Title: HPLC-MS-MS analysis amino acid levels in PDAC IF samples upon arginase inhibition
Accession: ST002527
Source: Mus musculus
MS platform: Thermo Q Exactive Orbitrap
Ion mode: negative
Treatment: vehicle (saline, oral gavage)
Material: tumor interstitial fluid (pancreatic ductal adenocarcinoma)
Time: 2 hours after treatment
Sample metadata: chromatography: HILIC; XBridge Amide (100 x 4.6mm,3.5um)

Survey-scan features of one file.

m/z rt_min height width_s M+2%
283.0286 6.77 3.9e4 13 -
159.9924 6.77 3.8e4 16 -
150.0020 6.77 2.4e4 22 -
171.0276 6.80 7.6e4 19 -
144.0667 6.82 6.4e5 33 -
132.8680 6.82 5.8e5 7 -
96.9697 6.82 5.6e5 7 -
135.8949 6.82 5.3e5 4 -
197.8081 6.82 3.9e5 6 -
195.8110 6.82 3.5e5 6 -
134.8653 6.82 3.5e5 7 -
173.0058 6.82 3.1e5 10 -
132.9004 6.82 2.3e5 4 -
199.8050 6.82 2.3e5 6 -
98.9668 6.82 2.0e5 6 -
137.8920 6.82 1.8e5 4 -
176.0387 6.82 1.3e5 16 -
165.0194 6.82 1.3e5 6 -
153.8687 6.82 1.2e5 4 -
150.8868 6.82 1.1e5 4 -
169.8342 6.82 9.9e4 4 -
155.8658 6.82 9.4e4 4 -
168.8579 6.82 8.6e4 6 -
142.9941 6.82 8.6e4 9 -
258.9917 6.82 8.0e4 7 -
119.9471 6.82 7.6e4 7 -
192.0337 6.82 6.2e4 14 -
161.0821 6.82 3.5e4 10 -
145.0143 6.84 7.2e5 9 -
160.8421 6.84 6.6e5 6 -
192.9587 6.84 5.7e5 10 35
132.9465 6.84 5.5e5 22 -
162.8392 6.84 5.1e5 6 -
162.8426 6.84 4.8e5 7 -
163.8405 6.84 4.1e5 6 -
171.0081 6.84 4.0e5 9 -
164.8398 6.84 3.7e5 6 -
165.8375 6.84 3.5e5 7 -
118.9696 6.84 2.6e5 24 -
281.0542 6.84 2.4e5 7 -
245.0070 6.84 2.3e5 6 -
255.8223 6.84 2.2e5 6 -
257.8191 6.84 2.1e5 6 -
166.8356 6.84 1.9e5 6 -
155.9113 6.84 1.7e5 6 -
134.9436 6.84 1.6e5 23 -
157.9083 6.84 1.5e5 4 -
220.9711 6.84 1.1e5 9 -
166.8607 6.84 1.0e5 6 -
182.8347 6.84 9.4e4 6 -
213.0172 6.84 9.3e4 9 -
152.8838 6.84 9.1e4 7 -
184.8318 6.84 8.3e4 7 -
176.9812 6.84 7.6e4 15 -
247.0041 6.84 7.4e4 7 -
134.8838 6.84 5.8e4 7 -
250.9816 6.84 5.7e4 10 -
162.0232 6.84 4.5e4 7 -
245.0775 6.84 4.1e4 6 -
214.9966 6.84 3.9e4 9 -
166.9839 6.84 3.5e4 29 -
176.8435 6.84 3.3e4 7 -
277.1812 6.84 2.4e4 9 -
222.0772 6.84 2.2e4 8 -
130.8893 6.87 8.4e5 9 34
208.9348 6.87 8.4e5 7 -
128.8923 6.87 7.5e5 9 -
144.8698 6.87 5.8e5 21 -
146.8668 6.87 4.6e5 21 -
210.9318 6.87 3.6e5 7 -
168.9143 6.87 3.5e5 24 -
170.9114 6.87 2.3e5 23 -
148.8638 6.87 1.7e5 12 -
152.9367 6.87 1.3e5 14 -
154.9338 6.87 1.0e5 14 -
283.0518 6.87 5.7e4 6 -
152.0024 6.87 4.6e4 14 -
151.0071 6.89 4.1e4 9 -
156.9310 6.89 2.2e4 14 -
239.1653 6.89 2.1e4 14 -
331.9190 6.89 1.8e4 6 -
124.9914 6.92 8.2e5 6 -
178.0511 6.92 1.4e5 21 -
180.8598 6.92 2.9e4 17 -
176.9614 6.92 2.2e4 12 -
86.0252 6.94 1.4e5 19 -
277.2172 6.94 1.9e4 11 -
262.0599 6.97 2.9e4 6 -
148.0075 6.97 2.7e4 8 -
229.1445 6.97 2.7e4 8 -
94.9905 7.00 7.9e5 9 -
125.0011 7.00 7.7e5 6 -
128.0296 7.00 7.5e4 14 -
110.9168 7.00 1.9e4 10 -
78.9192 7.00 1.7e4 9 -
75.0089 7.02 7.6e5 15 -
394.2818 7.02 1.2e5 18 -
365.2469 7.02 8.3e4 16 -
328.4846 7.02 4.4e4 10 -
356.9830 7.02 3.4e4 10 -
354.9863 7.02 2.6e4 6 -
258.9755 7.02 1.8e4 6 -
72.9432 7.05 6.9e5 13 -
140.9759 7.05 4.2e5 13 -
142.9729 7.05 4.2e5 11 -
96.9874 7.05 3.5e5 18 -
87.9730 7.05 3.2e5 13 -
195.9761 7.05 2.7e5 11 -
89.9697 7.05 2.1e5 13 -
193.9791 7.05 2.1e5 11 -
197.9732 7.05 1.2e5 11 -
144.9700 7.05 1.2e5 11 -
74.9403 7.05 1.1e5 12 -
123.9494 7.05 1.1e5 13 -
125.9464 7.05 9.0e4 13 -
329.4831 7.05 6.2e4 10 -
108.9198 7.05 6.0e4 11 -
106.9227 7.05 5.9e4 10 -
339.2099 7.05 5.0e4 12 -
330.4815 7.05 4.4e4 10 -
331.4794 7.05 3.9e4 6 -
301.9828 7.05 3.9e4 8 -
91.9667 7.05 3.8e4 10 -
248.9793 7.05 3.7e4 10 -
303.9797 7.05 3.6e4 10 -
321.2384 7.05 3.4e4 11 -
355.9844 7.05 3.1e4 6 -
462.9894 7.05 3.0e4 8 -
199.9702 7.05 2.8e4 8 -
327.4860 7.05 2.6e4 8 -
246.9821 7.05 2.5e4 8 -
166.0275 7.05 2.0e4 6 -
146.9967 7.05 1.9e4 10 -
395.2749 7.08 1.6e5 18 -
166.0091 7.08 1.5e5 11 -
169.0289 7.08 9.3e4 12 -
134.0494 7.08 7.7e4 9 -
181.0275 7.08 3.8e4 8 -
170.0460 7.08 3.6e4 9 -
127.9435 7.08 3.6e4 10 -
117.0237 7.08 3.2e4 6 -
184.0616 7.08 3.1e4 11 -
128.1874 7.08 2.6e4 6 -
131.0350 7.10 5.5e5 15 -
164.0121 7.10 4.5e5 11 -
173.0819 7.10 1.7e5 38 -
83.0506 7.10 1.4e5 14 -
129.0324 7.10 1.3e5 24 -
319.2411 7.10 1.2e5 14 -
112.9993 7.10 6.9e4 12 -
121.0328 7.10 6.1e4 9 -
101.0608 7.10 5.8e4 9 -
253.0849 7.10 4.3e4 11 -
317.2254 7.10 3.5e4 11 -
187.0725 7.10 3.0e4 8 -
146.0249 7.10 2.6e4 20 -
393.2781 7.13 5.6e5 18 -
102.0196 7.13 3.5e5 21 -
88.0043 7.13 3.4e5 21 -
131.0454 7.13 2.5e5 13 -
172.0981 7.13 2.1e5 27 -
159.0663 7.13 1.6e5 29 -
132.0488 7.13 1.6e5 13 -
286.9119 7.13 1.5e5 6 -
252.9416 7.13 1.3e5 6 -
330.9194 7.13 1.2e5 5 -
198.9544 7.13 1.2e5 19 -
192.0667 7.13 9.3e4 14 -
232.9248 7.13 7.3e4 5 -
171.0777 7.13 5.0e4 11 -
201.1133 7.13 4.5e4 14 -
116.9725 7.15 8.5e5 7 -
185.0224 7.15 8.3e5 6 -
111.0087 7.15 7.3e5 10 -
173.0045 7.15 7.1e5 6 -
163.8403 7.15 5.8e5 6 -
114.0309 7.15 5.7e5 6 -
165.8374 7.15 5.3e5 6 -
130.9574 7.15 4.6e5 30 -
148.9911 7.15 4.4e5 4 -
162.8426 7.15 4.3e5 4 -
147.0662 7.15 4.2e5 7 -
192.9587 7.15 4.1e5 7 -
164.8397 7.15 4.0e5 4 -
190.0358 7.15 3.9e5 7 -
85.0299 7.15 3.9e5 6 -
220.9710 7.15 3.7e5 6 -
195.0105 7.15 3.4e5 6 -
229.0483 7.15 3.3e5 4 -
175.0012 7.15 3.2e5 6 -
187.0976 7.15 3.2e5 19 -
160.8422 7.15 3.1e5 9 -
244.0228 7.15 3.0e5 6 -
250.9817 7.15 3.0e5 6 -
187.0195 7.15 2.9e5 4 -
112.8961 7.15 2.8e5 23 -
235.0450 7.15 2.8e5 14 -
132.0126 7.15 2.8e5 7 -
233.0302 7.15 2.7e5 7 -
156.0667 7.15 2.6e5 19 -
